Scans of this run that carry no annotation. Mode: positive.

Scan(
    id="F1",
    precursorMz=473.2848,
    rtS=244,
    peaks=[(95.0556, 67), (107.0579, 77), (123.0906, 93), (131.0599, 69), (136.0372, 97), (137.0354, 75), (143.0614, 72), (145.0782, 72), (159.0950, 68), (161.0732, 64), (161.1108, 63), (171.0949, 64), (183.0967, 71), (195.0967, 67), (198.0940, 59), (236.1480, 96), (237.1470, 66), (254.1605, 69), (255.1609, 60), (269.1377, 70), (300.1686, 87), (411.2827, 100)]
)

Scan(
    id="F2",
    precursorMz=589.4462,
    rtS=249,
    peaks=[(83.0540, 7), (95.0560, 6), (111.0526, 9), (121.0750, 8), (123.0907, 7), (135.0922, 7), (145.0774, 6), (147.0930, 6), (149.1092, 7), (151.0882, 8), (157.0638, 20), (161.1104, 14), (175.0761, 7), (175.1269, 8), (231.1942, 7), (241.1799, 7), (259.1912, 18), (277.2031, 100), (278.2068, 20), (295.2148, 24), (317.2359, 8), (399.3191, 7)]
)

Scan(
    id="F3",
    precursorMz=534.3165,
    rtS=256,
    peaks=[(86.0655, 4), (104.0782, 23), (124.9739, 4), (184.0532, 100), (185.0560, 6), (361.0938, 3), (516.3052, 3), (518.3203, 5), (534.3162, 17)]
)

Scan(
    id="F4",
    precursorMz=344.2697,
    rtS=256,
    peaks=[(81.0390, 40), (93.0399, 44), (95.0561, 45), (107.0571, 54), (119.0588, 51), (121.0740, 44), (133.0766, 42), (137.0347, 60), (149.0734, 47), (151.0898, 43), (165.0691, 41), (175.0919, 48), (175.1268, 40), (193.1029, 71), (201.1091, 63), (219.1214, 39), (235.1528, 83), (247.1186, 40), (251.1497, 43), (279.1459, 100), (291.1834, 52), (293.1971, 47)]
)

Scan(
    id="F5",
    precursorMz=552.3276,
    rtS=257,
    peaks=[(86.0655, 3), (104.0785, 27), (124.9737, 3), (184.0533, 100), (185.0566, 7), (222.0721, 3), (256.0803, 6), (258.0958, 2), (299.1008, 5), (312.1098, 7), (406.1930, 3), (424.2034, 24), (425.2071, 5), (518.3214, 7), (519.3243, 2), (534.3165, 3), (552.3276, 3)]
)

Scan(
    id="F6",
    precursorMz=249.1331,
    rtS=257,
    peaks=[(79.0219, 5), (81.0383, 18), (91.0235, 4), (95.0561, 2), (105.0419, 3), (107.0573, 5), (109.0368, 16), (111.0162, 3), (119.0584, 4), (125.0340, 4), (131.0592, 2), (133.0758, 5), (135.0559, 3), (137.0351, 100), (138.0390, 10), (143.0614, 3), (151.0520, 6), (157.0776, 2), (161.0737, 4), (185.1119, 2)]
)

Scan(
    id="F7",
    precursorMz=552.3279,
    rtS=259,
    peaks=[(86.0657, 3), (104.0785, 22), (107.0568, 3), (124.9731, 4), (135.0922, 6), (147.0940, 3), (173.1118, 3), (184.0533, 100), (185.0568, 6), (201.1089, 3), (222.0732, 4), (256.0802, 6), (299.1009, 6), (312.1103, 7), (417.2719, 3), (424.2042, 12), (435.2832, 5), (453.2948, 4), (463.2809, 4), (518.3187, 7), (550.3296, 3), (552.3281, 3)]
)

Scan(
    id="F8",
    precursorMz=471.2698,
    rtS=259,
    peaks=[(109.0724, 43), (143.0618, 67), (145.0775, 51), (155.0835, 43), (157.0781, 36), (159.0948, 45), (171.0942, 43), (251.1283, 100), (253.1444, 53), (254.1434, 44), (269.1380, 66), (298.1671, 38), (300.1481, 39), (389.2410, 56), (407.2504, 57), (408.2514, 49), (409.2645, 35), (425.2643, 34), (443.2745, 45), (454.2542, 79), (455.2115, 88), (455.2636, 34)]
)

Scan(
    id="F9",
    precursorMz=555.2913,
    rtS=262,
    peaks=[(86.0655, 5), (104.0784, 15), (137.0337, 4), (149.0719, 3), (161.1096, 3), (163.0917, 4), (184.0533, 100), (185.0561, 6), (289.1292, 68), (290.1302, 9), (312.1124, 5), (333.1937, 6), (373.2287, 4), (424.2041, 3), (452.2356, 4), (470.3115, 4), (497.2222, 6), (499.2412, 5), (518.3192, 3), (552.3692, 5), (553.3334, 7), (555.2866, 4)]
)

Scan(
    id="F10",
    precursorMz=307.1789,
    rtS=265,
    peaks=[(79.0221, 5), (91.0237, 7), (93.0401, 6), (95.0562, 6), (105.0413, 6), (107.0211, 14), (108.9997, 5), (117.0430, 5), (119.0592, 5), (131.0610, 7), (135.0187, 6), (137.0712, 7), (149.0725, 9), (165.0699, 5), (175.0901, 4), (177.0704, 100), (178.0746, 11), (179.0852, 11), (187.0926, 5), (193.1021, 4), (205.1025, 10), (243.1596, 8)]
)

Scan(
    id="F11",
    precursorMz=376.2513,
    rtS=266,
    peaks=[(125.0445, 2), (135.0549, 2), (150.0662, 2), (177.1068, 3), (208.1261, 4), (209.1105, 18), (210.1115, 2), (218.1115, 7), (219.0951, 3), (275.1626, 11), (276.1661, 2), (292.1898, 26), (293.1753, 15), (294.1793, 3), (302.1750, 32), (303.1775, 5), (318.2315, 2), (319.2160, 9), (336.2442, 4), (358.2408, 3), (362.2254, 3), (376.2513, 100)]
)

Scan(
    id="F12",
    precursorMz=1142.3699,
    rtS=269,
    peaks=[(147.0209, 5), (177.0316, 7), (184.0527, 21), (291.0536, 6), (291.1808, 5), (301.2084, 4), (309.0642, 100), (310.0680, 17), (323.0873, 5), (324.2074, 4), (335.2089, 6), (335.2481, 7), (337.2658, 25), (338.2711, 7), (348.9947, 6), (445.1310, 4), (536.3295, 13), (585.1555, 16), (586.1569, 7), (663.4169, 4), (682.3830, 6), (685.2788, 5)]
)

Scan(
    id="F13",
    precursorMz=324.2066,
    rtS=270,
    peaks=[(81.0391, 25), (95.0197, 85), (105.0411, 27), (105.9994, 27), (107.0208, 45), (109.0366, 25), (117.0430, 28), (119.0587, 25), (123.0196, 27), (131.0593, 30), (133.0750, 28), (145.0775, 37), (149.0730, 92), (150.1047, 100), (163.0898, 57), (177.1063, 27), (192.1194, 53), (193.1030, 40), (209.0991, 64), (276.1820, 50), (293.1982, 36), (304.1794, 86)]
)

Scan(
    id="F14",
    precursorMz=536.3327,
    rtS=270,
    peaks=[(86.0652, 3), (104.0785, 10), (124.9742, 4), (184.0531, 100), (185.0567, 6), (536.3323, 14)]
)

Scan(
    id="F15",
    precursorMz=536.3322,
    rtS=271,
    peaks=[(86.0654, 4), (104.0784, 29), (124.9737, 6), (184.0533, 100), (185.0566, 6), (258.0955, 3), (500.3109, 2), (536.3326, 25)]
)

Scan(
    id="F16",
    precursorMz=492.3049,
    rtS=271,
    peaks=[(86.0651, 7), (104.0785, 23), (124.9738, 7), (184.0533, 100), (185.0558, 7), (258.0958, 2), (309.2315, 3), (459.1265, 2), (474.2939, 3), (492.3046, 11)]
)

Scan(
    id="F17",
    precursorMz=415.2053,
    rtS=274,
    peaks=[(91.0243, 4), (107.0575, 12), (119.0589, 100), (120.0619, 9), (133.0395, 3), (135.0557, 16), (412.2796, 5), (413.2807, 3)]
)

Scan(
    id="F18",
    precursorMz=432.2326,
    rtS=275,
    peaks=[(84.9975, 3), (91.0239, 5), (95.0575, 3), (105.0415, 12), (107.0575, 24), (108.0613, 2), (109.0740, 2), (111.0164, 3), (118.0585, 3), (119.0588, 100), (120.0624, 10), (121.0752, 4), (122.0710, 5), (129.0290, 6), (133.0398, 2), (133.0773, 3), (135.0555, 63), (136.0594, 7), (137.0354, 3), (145.0776, 3), (147.0429, 2), (249.1070, 2)]
)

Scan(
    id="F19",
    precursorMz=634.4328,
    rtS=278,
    peaks=[(125.0700, 5), (151.0885, 3), (157.0634, 7), (175.0895, 4), (179.0869, 4), (193.1039, 4), (217.1783, 5), (245.1756, 23), (246.1795, 4), (263.1867, 15), (273.1712, 9), (277.2030, 7), (291.1835, 100), (292.1869, 17), (295.2153, 4), (309.1950, 44), (310.1987, 7), (313.2271, 3), (330.2545, 3), (331.1784, 36), (335.2085, 3), (473.1948, 6)]
)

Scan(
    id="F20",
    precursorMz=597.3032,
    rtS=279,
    peaks=[(81.0374, 3), (95.0555, 5), (98.9550, 4), (109.0732, 3), (121.0750, 3), (123.0906, 3), (135.0919, 2), (154.9876, 15), (161.1100, 2), (173.0005, 4), (245.2108, 3), (261.0213, 5), (263.2233, 6), (317.0511, 2), (335.0640, 4), (335.2098, 6), (337.2638, 100), (338.2667, 23), (339.2689, 3)]
)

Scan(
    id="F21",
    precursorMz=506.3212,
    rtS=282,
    peaks=[(86.0651, 6), (104.0789, 27), (120.0534, 3), (124.9735, 7), (135.0921, 2), (177.0346, 3), (184.0530, 100), (185.0567, 7), (258.0966, 3), (280.0630, 3), (323.2467, 3), (356.2521, 2), (473.1430, 4), (488.3111, 6), (504.3372, 2), (506.3210, 16)]
)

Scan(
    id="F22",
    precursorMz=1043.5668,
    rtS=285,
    peaks=[(88.0088, 5), (106.0220, 10), (154.9877, 10), (172.9998, 4), (184.0534, 3), (245.2114, 4), (260.0387, 5), (263.2230, 14), (294.2677, 3), (337.2643, 100), (338.2681, 23), (339.2708, 3), (350.2600, 9), (417.2336, 10), (418.2346, 3), (478.2884, 5), (504.2685, 14), (505.2724, 5), (522.2798, 36), (523.2825, 9), (538.3480, 12), (539.3522, 3)]
)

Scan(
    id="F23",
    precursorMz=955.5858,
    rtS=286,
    peaks=[(337.2642, 100), (338.2675, 24), (339.2708, 3), (478.2888, 19), (479.2921, 5)]
)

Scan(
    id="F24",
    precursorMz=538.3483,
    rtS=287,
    peaks=[(86.0656, 6), (102.0265, 3), (104.0786, 25), (124.9736, 5), (146.9579, 22), (184.0533, 100), (185.0566, 6), (258.0963, 3), (337.2638, 25), (338.2679, 3), (367.2503, 5), (483.2443, 21), (502.3240, 2), (538.3484, 20)]
)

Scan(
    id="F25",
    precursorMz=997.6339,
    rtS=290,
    peaks=[(184.0535, 100), (185.0568, 6), (337.2645, 4), (478.2896, 4), (502.3277, 3), (520.3377, 72), (521.3408, 21), (522.3440, 4)]
)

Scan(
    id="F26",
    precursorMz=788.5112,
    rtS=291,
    peaks=[(104.0787, 20), (154.9885, 3), (184.0530, 28), (216.0458, 6), (263.2231, 5), (306.2693, 7), (337.2643, 100), (338.2675, 22), (339.2717, 3), (417.2337, 4), (460.2797, 12), (461.2805, 3), (478.2893, 40), (479.2926, 10), (483.2445, 30), (484.2486, 9), (502.3253, 6), (520.3369, 66), (521.3416, 15), (522.3439, 3), (542.3202, 45), (543.3235, 10)]
)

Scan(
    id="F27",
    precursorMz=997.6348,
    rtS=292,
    peaks=[(104.0786, 9), (184.0537, 17), (502.3275, 5), (520.3379, 100), (521.3410, 28), (522.3438, 5)]
)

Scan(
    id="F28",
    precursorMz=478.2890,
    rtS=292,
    peaks=[(81.0390, 5), (93.0395, 2), (95.0561, 7), (107.0581, 2), (109.0734, 3), (119.0588, 2), (121.0749, 2), (123.0900, 3), (133.0751, 3), (135.0918, 2), (149.1090, 2), (154.9884, 2), (163.1268, 2), (165.1425, 3), (196.0548, 5), (216.0466, 3), (263.2232, 4), (306.2683, 15), (307.2709, 4), (337.2643, 100), (338.2687, 21), (339.2705, 3)]
)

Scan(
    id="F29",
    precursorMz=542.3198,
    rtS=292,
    peaks=[(86.0655, 5), (104.0786, 35), (105.0820, 2), (146.9583, 20), (337.2644, 12), (338.2675, 3), (439.2159, 2), (483.2450, 100), (484.2480, 24), (485.2507, 4), (502.3270, 2), (542.3201, 15)]
)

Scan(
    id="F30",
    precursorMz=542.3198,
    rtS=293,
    peaks=[(86.0652, 5), (104.0786, 33), (146.9584, 21), (184.0546, 2), (337.2643, 13), (338.2675, 3), (439.2179, 3), (483.2451, 100), (484.2479, 26), (485.2514, 4), (542.3200, 15)]
)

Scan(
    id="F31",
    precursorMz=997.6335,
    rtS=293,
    peaks=[(104.0787, 12), (184.0538, 21), (315.1845, 3), (337.2642, 3), (483.2467, 4), (502.3273, 5), (520.3379, 100), (521.3410, 30), (522.3443, 5), (542.3207, 11), (543.3223, 3)]
)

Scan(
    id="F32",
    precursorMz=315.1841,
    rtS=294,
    peaks=[(117.0431, 2), (129.0444, 2), (131.0602, 6), (137.0348, 3), (145.0410, 7), (147.0571, 8), (147.0940, 2), (157.0423, 7), (159.0946, 2), (171.0596, 13), (171.0957, 2), (172.0648, 3), (173.0749, 4), (187.0921, 100), (188.0957, 12), (199.0931, 14), (209.1146, 6), (213.1097, 15), (214.1125, 2), (227.1269, 8), (269.1758, 5), (315.1844, 12)]
)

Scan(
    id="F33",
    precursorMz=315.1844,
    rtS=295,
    peaks=[(107.0570, 6), (131.0601, 10), (137.0351, 13), (145.0409, 7), (147.0573, 10), (149.0727, 14), (157.0421, 6), (171.0595, 17), (175.0912, 12), (187.0920, 100), (188.0963, 11), (189.1060, 6), (197.1123, 5), (199.0930, 18), (209.1135, 6), (213.1098, 17), (215.1258, 6), (227.1273, 8), (253.1805, 6), (271.1920, 15), (282.0755, 9), (315.1849, 11)]
)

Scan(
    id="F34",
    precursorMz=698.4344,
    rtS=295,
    peaks=[(91.0242, 9), (109.0007, 7), (127.0131, 8), (145.0257, 11), (169.0279, 3), (187.0402, 25), (205.0526, 8), (215.0160, 4), (229.0540, 13), (247.0664, 9), (255.2536, 3), (291.0530, 20), (292.0564, 4), (309.0645, 100), (310.0683, 21), (321.0659, 2), (347.2094, 9), (376.1654, 3), (377.2239, 3), (381.2528, 2), (391.2384, 5), (399.1171, 3)]
)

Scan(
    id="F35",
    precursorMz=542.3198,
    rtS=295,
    peaks=[(86.0662, 5), (95.0559, 2), (104.0785, 27), (121.0743, 2), (133.0755, 2), (146.9578, 26), (184.0528, 7), (337.2636, 19), (338.2666, 6), (359.2467, 3), (367.2493, 11), (368.2531, 2), (439.2216, 2), (457.2300, 4), (483.2444, 100), (484.2488, 24), (485.2538, 3), (539.3052, 2), (539.3438, 2), (540.3255, 3), (542.3218, 20)]
)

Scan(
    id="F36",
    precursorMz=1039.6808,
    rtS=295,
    peaks=[(104.0785, 11), (184.0534, 36), (337.2645, 6), (483.2465, 3), (502.3252, 4), (520.3370, 100), (521.3411, 30), (522.3423, 4), (542.3220, 9), (543.3242, 3), (1039.6797, 7)]
)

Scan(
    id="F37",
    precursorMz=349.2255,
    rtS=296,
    peaks=[(93.0404, 2), (95.0562, 1), (105.0399, 1), (107.0569, 1), (119.0583, 1), (121.0751, 1), (135.0540, 2), (137.0354, 1), (147.0592, 1), (147.0935, 1), (149.0731, 1), (161.0746, 2), (165.0708, 2), (177.1073, 3), (199.1300, 1), (221.0661, 1), (300.1869, 2), (318.2028, 1), (319.2184, 2), (332.2114, 2), (347.2462, 19), (349.2256, 100)]
)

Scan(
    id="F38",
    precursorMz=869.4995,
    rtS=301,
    peaks=[(95.0557, 2), (98.9549, 5), (109.0736, 3), (123.0910, 3), (137.1078, 2), (149.1094, 2), (151.1253, 2), (154.9876, 43), (163.1263, 2), (165.1418, 2), (172.9998, 12), (245.2113, 18), (246.2146, 3), (263.2230, 56), (264.2261, 11), (337.2640, 100), (338.2672, 23), (339.2701, 3), (417.2339, 15), (418.2370, 4)]
)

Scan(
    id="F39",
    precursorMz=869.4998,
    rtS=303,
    peaks=[(95.0561, 2), (98.9550, 5), (109.0732, 3), (123.0905, 2), (135.0923, 2), (137.1081, 2), (149.1092, 3), (151.1249, 3), (154.9876, 43), (163.1261, 3), (165.1421, 2), (172.9999, 12), (245.2110, 18), (246.2149, 4), (263.2229, 58), (264.2262, 12), (337.2641, 100), (338.2672, 23), (339.2707, 3), (417.2339, 15), (418.2368, 4), (575.1455, 3)]
)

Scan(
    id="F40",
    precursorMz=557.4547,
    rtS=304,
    peaks=[(95.0560, 6), (105.0413, 5), (119.0586, 8), (133.0760, 5), (145.0772, 5), (147.0932, 5), (161.1101, 8), (173.1114, 4), (175.1271, 8), (187.1283, 6), (189.1441, 4), (201.1452, 4), (279.2182, 5), (303.2203, 5), (317.2365, 6), (331.2529, 5), (401.3340, 4), (415.3504, 4), (521.4319, 10), (522.4372, 4), (539.4436, 11), (557.4546, 100)]
)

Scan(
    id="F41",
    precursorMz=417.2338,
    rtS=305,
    peaks=[(79.0222, 9), (81.0382, 13), (93.0398, 10), (95.0561, 34), (97.0356, 6), (98.9552, 51), (105.0413, 19), (107.0575, 10), (109.0732, 19), (119.0585, 11), (121.0745, 15), (123.0905, 11), (133.0757, 15), (135.0923, 8), (137.1084, 6), (147.0927, 11), (149.1093, 7), (154.9878, 100), (161.1097, 9), (175.1278, 7), (245.2090, 10), (263.2223, 17)]
)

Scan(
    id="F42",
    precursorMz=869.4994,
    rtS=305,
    peaks=[(95.0560, 4), (98.9553, 6), (109.0743, 4), (147.0199, 3), (149.1103, 3), (151.1242, 3), (154.9874, 42), (163.1263, 3), (172.9996, 12), (184.0529, 5), (245.2111, 18), (246.2144, 3), (263.2226, 55), (264.2267, 10), (337.2641, 100), (338.2674, 24), (339.2715, 4), (417.2335, 13), (418.2357, 4), (432.3017, 2), (457.2294, 4), (499.3239, 3)]
)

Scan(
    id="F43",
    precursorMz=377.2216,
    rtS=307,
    peaks=[(81.0391, 1), (95.0560, 1), (109.0731, 1), (135.0916, 1), (149.1096, 1), (205.1797, 1), (276.2200, 1), (313.1659, 21), (314.1688, 4), (315.1725, 1), (345.1932, 9), (346.1982, 2), (377.2215, 100)]
)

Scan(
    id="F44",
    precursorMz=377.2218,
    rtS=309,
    peaks=[(93.0384, 12), (95.0546, 14), (121.0740, 12), (123.0947, 12), (135.0905, 12), (147.0926, 10), (157.0769, 10), (195.0975, 13), (199.0930, 14), (236.1375, 16), (313.1669, 10), (314.2361, 33), (315.2426, 18), (317.1979, 45), (334.1731, 10), (340.2166, 30), (345.1907, 21), (351.1742, 27), (352.1804, 12), (375.2066, 15), (375.3021, 16), (377.2195, 100)]
)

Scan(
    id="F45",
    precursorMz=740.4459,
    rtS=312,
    peaks=[(81.0025, 7), (96.9993, 9), (109.0006, 36), (127.0130, 40), (169.0283, 16), (187.0404, 100), (188.0440, 9), (199.0535, 9), (205.0522, 7), (229.0542, 68), (230.0574, 7), (247.0658, 52), (263.2230, 9), (277.2032, 15), (299.1502, 14), (317.1975, 14), (399.2435, 28), (421.2268, 16), (499.3200, 6), (599.5023, 76), (600.5060, 33), (601.5124, 7)]
)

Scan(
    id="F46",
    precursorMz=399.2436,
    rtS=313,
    peaks=[(76.0416, 3), (83.0543, 9), (98.9550, 54), (101.0670, 29), (102.0708, 4), (116.9698, 2), (124.9736, 23), (142.9858, 40), (169.0036, 3), (199.0541, 100), (200.0574, 8), (225.0697, 2), (243.0848, 6), (299.1498, 17), (300.1552, 2), (399.2477, 3)]
)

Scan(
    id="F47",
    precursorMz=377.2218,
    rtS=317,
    peaks=[(81.0379, 2), (95.0551, 5), (107.0554, 1), (127.0899, 2), (139.0878, 2), (155.0623, 2), (157.0788, 3), (159.0935, 2), (171.1176, 2), (173.1121, 2), (181.1027, 2), (197.1130, 2), (209.1159, 2), (211.1294, 3), (253.1795, 15), (254.1843, 3), (313.1661, 35), (314.1675, 4), (345.1928, 15), (346.1993, 1), (375.2402, 2), (377.2215, 100)]
)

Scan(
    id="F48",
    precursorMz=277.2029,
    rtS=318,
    peaks=[(79.0224, 4), (81.0021, 4), (81.0378, 9), (91.0236, 10), (93.0400, 9), (95.0557, 10), (105.0417, 13), (107.0576, 5), (109.0716, 3), (119.0592, 12), (121.0035, 4), (131.0616, 4), (133.0758, 12), (145.0763, 3), (147.0927, 13), (148.9997, 100), (150.0028, 7), (161.1101, 4), (165.1063, 3), (175.1279, 3), (231.1930, 5), (277.2026, 9)]
)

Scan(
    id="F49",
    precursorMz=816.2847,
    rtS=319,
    peaks=[(91.0240, 7), (291.0529, 13), (292.0562, 2), (309.0645, 100), (310.0679, 19), (311.0702, 2), (321.0653, 5), (399.1158, 22), (400.1190, 6), (427.1115, 4), (563.1687, 5), (816.2849, 5)]
)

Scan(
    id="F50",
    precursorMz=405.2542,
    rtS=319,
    peaks=[(195.0997, 2), (207.0144, 2), (209.1151, 2), (223.0462, 4), (225.0246, 5), (236.1385, 3), (319.2191, 3), (320.2207, 3), (321.2232, 8), (340.2547, 4), (341.1991, 100), (342.2020, 20), (343.2088, 3), (353.2524, 3), (373.2266, 19), (374.2267, 3), (389.2781, 22), (390.2787, 4), (405.2540, 15)]
)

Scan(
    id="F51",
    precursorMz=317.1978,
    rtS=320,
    peaks=[(109.0738, 5), (119.0601, 10), (131.0583, 6), (133.0766, 6), (135.0558, 100), (136.0581, 8), (145.0786, 7), (149.0733, 17), (157.0784, 6), (161.0745, 13), (171.0956, 6), (173.0752, 34), (174.0769, 6), (177.1066, 40), (185.0762, 9), (187.0930, 5), (189.1061, 5), (191.1235, 14), (199.0923, 21), (263.1477, 11), (315.1884, 5), (317.1977, 8)]
)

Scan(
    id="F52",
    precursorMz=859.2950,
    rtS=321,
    peaks=[(91.0236, 5), (184.0537, 4), (291.0523, 13), (292.0567, 2), (309.0644, 100), (310.0680, 20), (311.0700, 3), (321.0655, 4), (399.1155, 17), (400.1195, 5), (427.1111, 3), (563.1677, 4)]
)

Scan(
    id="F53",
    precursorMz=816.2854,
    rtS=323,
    peaks=[(91.0242, 9), (291.0538, 12), (292.0576, 2), (309.0648, 100), (310.0685, 19), (311.0698, 3), (321.0654, 6), (399.1159, 22), (400.1190, 6), (427.1107, 3), (563.1702, 4), (816.2856, 4)]
)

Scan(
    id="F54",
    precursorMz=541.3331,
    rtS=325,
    peaks=[(109.0727, 3), (135.0932, 3), (137.0327, 2), (161.1081, 3), (169.0745, 7), (173.1094, 3), (184.0528, 8), (187.0907, 2), (277.2028, 3), (314.1372, 9), (315.1401, 3), (315.2215, 5), (337.2626, 4), (423.1709, 4), (425.2218, 4), (479.3090, 100), (480.3096, 36), (481.3115, 3), (483.2434, 7), (538.3353, 3), (539.3228, 6), (541.3402, 64)]
)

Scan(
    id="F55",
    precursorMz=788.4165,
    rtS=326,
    peaks=[(109.0006, 2), (127.0133, 2), (184.0532, 10), (187.0401, 3), (188.0439, 1), (229.0539, 2), (287.0614, 2), (533.1465, 3), (541.3337, 25), (542.3376, 7), (543.3403, 1), (786.4945, 2), (788.4165, 100)]
)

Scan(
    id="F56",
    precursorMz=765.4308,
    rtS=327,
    peaks=[(81.0019, 12), (96.9984, 11), (109.0006, 42), (127.0130, 57), (145.0259, 13), (169.0287, 22), (187.0404, 100), (188.0443, 10), (189.0362, 6), (207.0472, 6), (215.0383, 11), (229.0540, 78), (230.0576, 9), (235.0450, 6), (247.0659, 34), (295.0701, 16), (313.0808, 7), (319.2136, 5), (355.0955, 6), (373.1060, 6), (415.1186, 5), (475.1397, 6)]
)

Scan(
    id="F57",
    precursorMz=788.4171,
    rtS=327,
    peaks=[(184.0533, 24), (185.0565, 2), (287.0614, 2), (337.2648, 2), (533.1452, 4), (541.3331, 26), (542.3354, 7), (543.3398, 2), (583.3451, 1), (599.5042, 2), (600.5079, 3), (786.4968, 3), (788.4163, 100)]
)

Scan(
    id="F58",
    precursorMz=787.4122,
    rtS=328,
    peaks=[(108.9997, 1), (123.0910, 1), (127.0126, 1), (184.0531, 12), (185.0555, 1), (187.0404, 1), (263.2227, 1), (287.0617, 1), (328.3124, 1), (337.2637, 2), (350.2590, 1), (465.2919, 1), (533.1475, 2), (541.3328, 12), (542.3354, 3), (583.3397, 1), (599.5021, 10), (600.5067, 5), (601.5120, 1), (785.3986, 2), (785.4879, 1), (787.4116, 100)]
)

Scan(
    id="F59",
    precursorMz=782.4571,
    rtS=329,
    peaks=[(96.9994, 4), (109.0003, 16), (127.0132, 17), (145.0250, 7), (169.0293, 6), (184.0532, 100), (185.0564, 5), (187.0403, 30), (215.0374, 4), (229.0540, 23), (247.0655, 17), (263.2246, 5), (295.0699, 8), (337.2621, 6), (350.2617, 4), (355.0946, 4), (373.1029, 4), (415.1172, 4), (467.3094, 5), (541.3322, 8), (599.5030, 45), (600.5056, 14)]
)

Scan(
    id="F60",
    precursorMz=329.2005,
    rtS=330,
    peaks=[(145.0413, 3), (157.0419, 5), (171.0593, 19), (172.0641, 3), (173.0737, 2), (187.0918, 100), (188.0956, 12), (199.0931, 11), (209.1146, 3), (213.1098, 21), (214.1128, 3), (226.1192, 3), (227.1265, 13), (269.1761, 7), (329.1996, 2)]
)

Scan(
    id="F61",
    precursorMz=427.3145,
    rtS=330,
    peaks=[(107.0575, 52), (119.0586, 54), (133.0758, 90), (145.0783, 97), (147.0931, 100), (157.0791, 63), (159.0948, 61), (161.1097, 57), (169.0786, 46), (171.0958, 48), (173.0750, 76), (183.0969, 70), (185.1119, 69), (191.0865, 49), (197.1129, 63), (223.1318, 56), (225.1463, 49), (237.1479, 46), (267.1601, 65), (363.2972, 49), (391.2906, 95), (409.3023, 87)]
)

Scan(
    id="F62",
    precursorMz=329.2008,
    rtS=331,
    peaks=[(109.0732, 10), (145.0403, 4), (147.0573, 5), (149.0724, 14), (157.0427, 5), (159.0938, 4), (171.0593, 22), (172.0639, 3), (175.0907, 5), (187.0922, 100), (188.0955, 13), (189.1073, 8), (199.0930, 13), (201.1094, 3), (209.1140, 4), (213.1099, 25), (214.1132, 4), (215.1249, 3), (227.1267, 13), (269.1759, 6), (271.1919, 28), (272.1949, 3)]
)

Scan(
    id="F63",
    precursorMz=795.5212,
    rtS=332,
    peaks=[(109.0009, 5), (155.0489, 15), (184.0538, 26), (187.0409, 6), (247.0763, 7), (309.0635, 7), (349.1123, 7), (353.2002, 12), (463.2705, 6), (465.2950, 10), (467.3089, 100), (468.3138, 31), (495.3100, 8), (496.3142, 8), (497.3231, 9), (538.5097, 5), (699.4788, 7), (792.4730, 5), (792.5206, 7), (793.4754, 6), (793.5233, 9), (795.5154, 9)]
)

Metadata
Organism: Agaricus thiersii
MS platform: impact HD
Material: mushroom fruiting body tissue
Extract: methanol
Setting: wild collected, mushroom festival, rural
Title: Mount Pisgah Mushrooms 2019 Samples
Keywords: Mushrooms, Mount Pisgah
